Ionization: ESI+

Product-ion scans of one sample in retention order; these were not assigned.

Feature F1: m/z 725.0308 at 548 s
strong (>30%): 115.112 173.153 272.196 725.025
medium (5-30%): 81.030 117.091 243.179 719.584 722.546 723.491

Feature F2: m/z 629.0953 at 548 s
strong (>30%): 629.092
medium (5-30%): 117.091 185.135 186.129 203.175 247.836 626.422 626.917 627.435 627.503

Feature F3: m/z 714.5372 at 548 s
strong (>30%): 115.111 117.091 173.153 185.135 214.156 231.195 243.176 272.196
medium (5-30%): 81.030 712.482

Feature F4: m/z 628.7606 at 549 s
strong (>30%): 628.759
medium (5-30%): 124.085 171.074 225.120 302.981 335.962 357.236 625.045 626.419 626.638

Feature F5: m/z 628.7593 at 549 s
strong (>30%): 628.761
medium (5-30%): 159.116 175.132 186.121 306.202 609.543 625.046 625.423 625.935 626.527

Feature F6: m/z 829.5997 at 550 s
strong (>30%): 829.597
medium (5-30%): 309.281 449.301 743.492 825.547 825.619 825.809 826.049 826.573 827.564

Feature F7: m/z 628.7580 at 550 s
strong (>30%): 628.758
medium (5-30%): 117.091 190.902 307.284 309.279 614.578 625.469 625.927 626.036 627.247

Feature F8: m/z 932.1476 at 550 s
strong (>30%): 932.147
medium (5-30%): 847.568 879.936 928.670 929.171 929.659
weak (<5%): 307.270 461.254 927.635 930.115

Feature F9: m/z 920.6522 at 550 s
strong (>30%): 117.090 175.132 916.626 917.126 917.636
medium (5-30%): 115.072 185.118 233.174 235.160 245.167

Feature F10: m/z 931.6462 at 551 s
strong (>30%): 931.646
medium (5-30%): 113.066 175.126 283.264 927.629 928.316 928.655 929.168 929.659 930.101

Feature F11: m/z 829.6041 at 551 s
strong (>30%): 829.605
medium (5-30%): 249.107 309.198 668.571 825.545 825.606 826.044 826.554 827.051 827.573

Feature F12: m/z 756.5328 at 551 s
strong (>30%): 756.529
medium (5-30%): 309.279 378.655 522.874 698.421 728.002 728.521 753.008 753.468 753.567

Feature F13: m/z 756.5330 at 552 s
strong (>30%): 756.530
medium (5-30%): 108.083 307.698 728.513 752.510 753.280 753.513 753.588 754.063 754.598

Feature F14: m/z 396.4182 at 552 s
strong (>30%): 396.422
medium (5-30%): 116.062 131.086 172.166 222.232 228.228 277.112 313.272 354.102 394.204

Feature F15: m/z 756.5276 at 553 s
strong (>30%): 756.529
medium (5-30%): 754.046 754.556
weak (<5%): 198.139 322.229 325.217 526.357 753.503 753.552 754.496

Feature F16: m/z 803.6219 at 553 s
strong (>30%): 803.624
medium (5-30%): 175.136 677.056 798.912 799.527 800.518 801.502 801.540 801.604 802.045

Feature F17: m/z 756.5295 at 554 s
strong (>30%): 756.527
medium (5-30%): 753.523 754.048 754.520
weak (<5%): 272.199 283.263 411.359 753.586 753.775 755.019

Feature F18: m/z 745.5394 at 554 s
strong (>30%): 115.110 173.154 175.132 185.134 214.156 243.177
medium (5-30%): 174.156 233.180 272.198 301.215

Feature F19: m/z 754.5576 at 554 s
strong (>30%): 95.088 121.062 175.132 272.194 325.234 331.245 751.523 751.561 752.707 754.552

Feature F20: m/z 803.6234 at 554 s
strong (>30%): 803.619
medium (5-30%): 101.058 183.216 309.283 311.325 352.728 799.559 801.564 801.608
weak (<5%): 254.172

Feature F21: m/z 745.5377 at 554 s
strong (>30%): 115.111 173.154 214.156 243.177 272.199
medium (5-30%): 81.030 101.093 231.196 741.531 742.571

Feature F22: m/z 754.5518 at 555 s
strong (>30%): 115.111 214.153 301.220 751.538 751.586 752.507 753.034 754.558
medium (5-30%): 668.640 737.489

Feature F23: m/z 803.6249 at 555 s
strong (>30%): 803.624
medium (5-30%): 161.134 330.730 742.497 751.481 759.019 799.545 800.531 801.524 801.607

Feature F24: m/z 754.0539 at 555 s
strong (>30%): 115.109 173.154 175.130 199.142 307.263 335.231 603.405 659.475 751.573 752.527

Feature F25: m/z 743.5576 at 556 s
strong (>30%): 81.031 115.111 173.153 185.135 214.158 231.197 243.176 741.550
medium (5-30%): 117.091 741.997

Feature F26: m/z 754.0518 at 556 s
strong (>30%): 115.110 173.155 752.507 754.054
medium (5-30%): 117.090 243.169 301.216 311.294 679.458 751.507

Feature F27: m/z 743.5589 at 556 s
strong (>30%): 115.111 117.089 173.153 185.136 214.154 243.175 272.199 741.545 742.001
medium (5-30%): 231.196

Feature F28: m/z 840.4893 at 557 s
strong (>30%): 756.536 757.025 757.528
medium (5-30%): 123.062 755.493 787.982 836.570 836.975 837.042 837.586

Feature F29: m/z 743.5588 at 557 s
strong (>30%): 115.111 173.154 185.134 214.157 243.177
medium (5-30%): 117.092 272.196 272.698 741.519 741.541

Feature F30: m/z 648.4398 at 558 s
strong (>30%): 648.447
medium (5-30%): 117.088 175.134 247.161 291.225 301.199 598.804 644.956 645.482 646.485

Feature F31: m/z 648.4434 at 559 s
strong (>30%): 648.443
medium (5-30%): 87.045
weak (<5%): 117.107 173.113 176.792 192.173 215.146 263.143 381.329 389.245

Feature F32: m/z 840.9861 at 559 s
strong (>30%): 756.526 757.033 757.533
medium (5-30%): 217.106 335.852 756.416 758.023 759.982 761.023 838.549

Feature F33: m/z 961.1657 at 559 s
strong (>30%): 959.646 961.164
medium (5-30%): 309.280 441.331 563.357 660.500 957.166 957.646 958.627 958.684

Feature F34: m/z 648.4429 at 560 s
strong (>30%): 648.442
medium (5-30%): 96.048 155.062 175.131 209.135 214.140 264.184 525.367 645.347 645.475

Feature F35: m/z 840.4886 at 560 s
strong (>30%): 756.531 757.027 757.521
medium (5-30%): 99.085 701.498 758.038 798.262 836.560 837.055 838.053

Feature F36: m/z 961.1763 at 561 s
strong (>30%): 961.173
medium (5-30%): 177.115 183.107 316.209 415.291 775.535 776.973 958.677 959.124 959.653

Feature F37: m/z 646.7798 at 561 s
strong (>30%): 85.097 139.103 164.104 247.827 248.162 302.215 305.873 505.362 598.774 603.255

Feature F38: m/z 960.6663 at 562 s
strong (>30%): 960.667
medium (5-30%): 81.029 361.215 443.133 751.013 757.527 880.606 882.088 890.582 958.605

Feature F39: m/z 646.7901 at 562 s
strong (>30%): 175.133 247.832 267.104 273.193 438.285 643.317 643.439 643.496 644.452 644.961

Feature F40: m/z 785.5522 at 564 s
strong (>30%): 785.552
medium (5-30%): 781.507 782.051 783.045 783.575
weak (<5%): 214.154 699.960 756.534 782.542 782.812

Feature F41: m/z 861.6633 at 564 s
strong (>30%): 861.666
medium (5-30%): 87.044 117.090 166.131 786.068 857.513 858.055 858.592 859.095 859.633

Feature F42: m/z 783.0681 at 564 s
strong (>30%): 224.087 243.172 309.289 387.243 446.292 517.217 523.757 621.440 779.562 781.527

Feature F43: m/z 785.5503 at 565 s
strong (>30%): 785.549
weak (<5%): 115.111 775.072 781.514 781.575 782.484 782.526 783.036 783.074 783.544

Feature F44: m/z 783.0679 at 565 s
strong (>30%): 173.157 406.203 779.511 779.587 780.602 780.820 781.028 781.438 781.520 783.075

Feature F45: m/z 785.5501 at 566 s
strong (>30%): 785.551
medium (5-30%): 783.068 783.569
weak (<5%): 117.088 173.157 272.191 301.213 782.032 782.538 782.585

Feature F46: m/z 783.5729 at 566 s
strong (>30%): 173.153 174.154 272.195 713.613 779.511 780.576 781.025 781.526 782.028 783.570

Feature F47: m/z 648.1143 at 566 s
strong (>30%): 83.059 175.132 207.173 415.300 563.361 645.436 645.507 645.970 646.397 646.496

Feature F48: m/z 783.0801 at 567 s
strong (>30%): 173.154 175.133 244.160 268.974 746.834 779.595 779.976 780.021 780.548 781.508

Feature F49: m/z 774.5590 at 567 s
strong (>30%): 81.031 115.112 173.154 185.135 214.155 231.197 243.178 272.195 301.217
medium (5-30%): 771.527

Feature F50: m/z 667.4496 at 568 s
strong (>30%): 667.453
medium (5-30%): 115.074 233.174 243.178 285.850 466.309 664.481 664.542 665.441 665.772

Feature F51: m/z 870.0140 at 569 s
strong (>30%): 785.546 786.057 786.549
medium (5-30%): 284.291 386.809 720.503 760.504 787.061 866.070 867.635

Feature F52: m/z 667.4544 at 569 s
strong (>30%): 667.453
medium (5-30%): 117.091 279.185 302.707 352.243 495.216 664.454 665.426 665.474 665.547

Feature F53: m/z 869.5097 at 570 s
strong (>30%): 785.546 786.049 786.541
medium (5-30%): 468.314 525.355 787.053 865.655 866.098 867.518 867.639

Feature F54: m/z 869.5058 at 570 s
strong (>30%): 785.554 786.053 786.560
medium (5-30%): 117.094 233.171 262.199 554.385 786.126 867.566 867.644

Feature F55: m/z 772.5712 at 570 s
strong (>30%): 173.151 185.134 214.155 243.176
medium (5-30%): 115.112 117.092 231.193 233.175 272.194 771.026

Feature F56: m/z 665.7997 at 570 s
strong (>30%): 186.128 663.459
medium (5-30%): 157.098 253.117 383.217 473.786 496.277 607.391 661.574 663.340

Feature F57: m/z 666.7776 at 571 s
strong (>30%): 666.778
medium (5-30%): 121.062 175.134 178.988 247.160 248.166 251.063 385.232 487.325 496.323

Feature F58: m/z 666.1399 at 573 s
strong (>30%): 224.173 271.151 322.719 641.438 660.423 663.442 664.467
medium (5-30%): 244.162 331.230 496.331

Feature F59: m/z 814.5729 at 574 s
strong (>30%): 814.573
medium (5-30%): 195.812 283.272 351.986 799.439 811.062 811.553 811.808 812.618 813.044

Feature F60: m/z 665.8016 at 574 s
strong (>30%): 115.078 137.105 262.138 284.823 383.262 583.407 612.423 640.932 662.516 663.457

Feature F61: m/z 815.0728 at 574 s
strong (>30%): 815.071
medium (5-30%): 407.391 649.418 811.319 811.541 811.573 811.820 812.095 812.593 813.573

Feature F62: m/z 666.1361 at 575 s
strong (>30%): 144.057 186.128 244.168 278.931 496.327 516.219 657.060 662.992 663.480 664.448

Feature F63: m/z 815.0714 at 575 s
strong (>30%): 815.073
medium (5-30%): 175.134 295.172 785.546 811.556 811.627 811.818 812.097 812.574 813.568

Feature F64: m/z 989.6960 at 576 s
strong (>30%): 310.996 362.904 538.419 636.479 880.940 902.673 944.120 986.149 987.214 987.819

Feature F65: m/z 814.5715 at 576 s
strong (>30%): 814.572
medium (5-30%): 811.303 811.563 812.071 812.595 813.052
weak (<5%): 215.079 719.957 786.536 811.806

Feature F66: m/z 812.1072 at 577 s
strong (>30%): 812.096
medium (5-30%): 173.153 174.137 214.158 244.162 301.230 477.020 809.477 810.051 810.560

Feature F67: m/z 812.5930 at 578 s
strong (>30%): 214.160 215.156 244.178 624.935 745.639 773.183 795.541 810.649 811.067 812.593

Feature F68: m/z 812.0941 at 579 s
strong (>30%): 81.032 172.121 175.131 214.161 219.135 229.137 553.375 809.656 812.098
medium (5-30%): 173.157

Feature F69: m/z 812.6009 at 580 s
strong (>30%): 173.151 211.133 214.159 243.178 301.218 563.367 809.546 810.583 810.636 812.612

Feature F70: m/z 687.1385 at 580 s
strong (>30%): 496.318 683.481 683.987 684.093 684.478 685.453 687.134
medium (5-30%): 117.096 683.538 685.605

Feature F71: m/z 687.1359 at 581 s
strong (>30%): 684.490 685.438 687.138
medium (5-30%): 117.088 175.131 215.154 286.856 683.480 684.963 685.349

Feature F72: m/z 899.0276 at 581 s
strong (>30%): 814.566 815.074 815.578
medium (5-30%): 283.273 313.276 686.941 801.775 815.190 816.067 894.620

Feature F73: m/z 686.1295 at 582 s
strong (>30%): 683.479 683.978 684.475 686.120
medium (5-30%): 109.062 175.129 285.871 403.241 512.328 682.569

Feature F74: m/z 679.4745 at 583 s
strong (>30%): 676.789 677.117 677.454
medium (5-30%): 117.093 154.054 186.125 227.806 247.833 267.183 677.790

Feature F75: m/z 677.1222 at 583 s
strong (>30%): 677.115
medium (5-30%): 186.122 215.144 247.827 267.175 389.262 505.330 621.421 673.497 674.962

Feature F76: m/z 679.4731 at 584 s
strong (>30%): 676.780 677.117 677.453 677.791
medium (5-30%): 81.031 117.089 247.825 267.179 445.271 574.396

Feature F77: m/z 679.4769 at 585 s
strong (>30%): 676.787 677.117 677.455
medium (5-30%): 81.030 117.089 186.128 302.207 325.215 670.950 677.779

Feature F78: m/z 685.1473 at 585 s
strong (>30%): 403.242 681.446 681.520 681.783 682.547 683.479 685.142
medium (5-30%): 209.081 223.094 380.229

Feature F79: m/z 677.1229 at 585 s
strong (>30%): 247.829 677.120
medium (5-30%): 81.031 157.100 414.251 496.816 525.842 543.835 612.418 675.485

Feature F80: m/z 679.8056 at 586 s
strong (>30%): 676.775 677.125 677.456 677.791
medium (5-30%): 496.328 525.344 526.354 554.376 640.430 641.927

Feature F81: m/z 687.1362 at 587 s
strong (>30%): 687.136
medium (5-30%): 117.091 684.459 685.448
weak (<5%): 305.869 364.245 370.239 683.966 684.968 685.517

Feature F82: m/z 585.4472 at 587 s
strong (>30%): 585.451
medium (5-30%): 529.380 558.018 583.383
weak (<5%): 214.167 262.224 410.334 413.986 530.398 541.025

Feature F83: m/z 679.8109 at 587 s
strong (>30%): 676.781 677.124 677.482 677.800
medium (5-30%): 297.274 306.207 351.235 466.306 467.301 677.457

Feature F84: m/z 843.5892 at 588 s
strong (>30%): 843.594
medium (5-30%): 173.110 795.574 814.580 839.645 840.049 840.186 840.596 841.114 841.671

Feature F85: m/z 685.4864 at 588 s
strong (>30%): 248.170 272.167 306.874 438.792 467.309 650.671 654.940 680.027 680.157 682.737

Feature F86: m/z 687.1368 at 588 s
strong (>30%): 687.133
medium (5-30%): 684.452 685.151 685.449
weak (<5%): 95.083 248.151 302.707 319.170 438.779 683.523

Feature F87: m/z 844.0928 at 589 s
strong (>30%): 844.094
medium (5-30%): 272.706 283.273 322.213 717.997 840.602 841.635 841.920 842.250 842.582

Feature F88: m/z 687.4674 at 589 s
strong (>30%): 687.472
medium (5-30%): 81.030 175.133 186.120 267.177 383.271 394.264 685.400 685.434 685.551

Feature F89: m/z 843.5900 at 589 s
strong (>30%): 843.591
medium (5-30%): 841.614
weak (<5%): 433.976 777.549 839.606 840.078 840.623 841.069 841.111 841.668

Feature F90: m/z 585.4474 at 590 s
strong (>30%): 585.449
medium (5-30%): 558.018
weak (<5%): 217.941 280.152 332.225 334.964 380.058 529.389 583.290 583.376

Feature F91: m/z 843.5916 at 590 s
strong (>30%): 843.593
medium (5-30%): 841.113 841.617
weak (<5%): 115.113 756.530 838.004 838.138 839.875 840.330 840.572

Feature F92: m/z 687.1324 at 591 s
strong (>30%): 687.134
medium (5-30%): 302.204 685.429
weak (<5%): 81.030 175.135 296.190 418.288 683.984 684.455 684.784

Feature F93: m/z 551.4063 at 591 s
strong (>30%): 551.412
medium (5-30%): 80.945 163.113 225.064 237.113 263.187 277.153 351.174 514.056 549.357

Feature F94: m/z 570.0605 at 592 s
strong (>30%): 570.053
medium (5-30%): 113.070 119.092 162.059 253.139 331.003 382.192 420.034 567.345 567.383

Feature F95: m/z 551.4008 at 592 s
strong (>30%): 551.400
medium (5-30%): 177.091 185.126 199.025 351.955 509.023 517.503 531.318 548.609 549.368

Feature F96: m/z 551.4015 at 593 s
strong (>30%): 551.396
medium (5-30%): 252.270 285.048 295.155 540.764 549.285 549.351 549.394
weak (<5%): 100.121 487.989

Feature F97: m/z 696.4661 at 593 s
strong (>30%): 696.470
medium (5-30%): 115.084 123.041 173.076 200.123 302.217 438.794 582.411 693.472 694.964

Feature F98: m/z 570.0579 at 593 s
strong (>30%): 570.059
medium (5-30%): 197.082 229.002 235.088 261.134 282.281 496.347 508.992 537.899 566.650

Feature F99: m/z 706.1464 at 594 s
strong (>30%): 706.151
medium (5-30%): 156.095 228.138 267.157 561.362 689.655 702.986 703.497 703.986 704.499

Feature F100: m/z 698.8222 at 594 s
strong (>30%): 696.136 696.463 696.806 697.137
medium (5-30%): 185.120 227.809 330.880 496.839 497.048 561.333
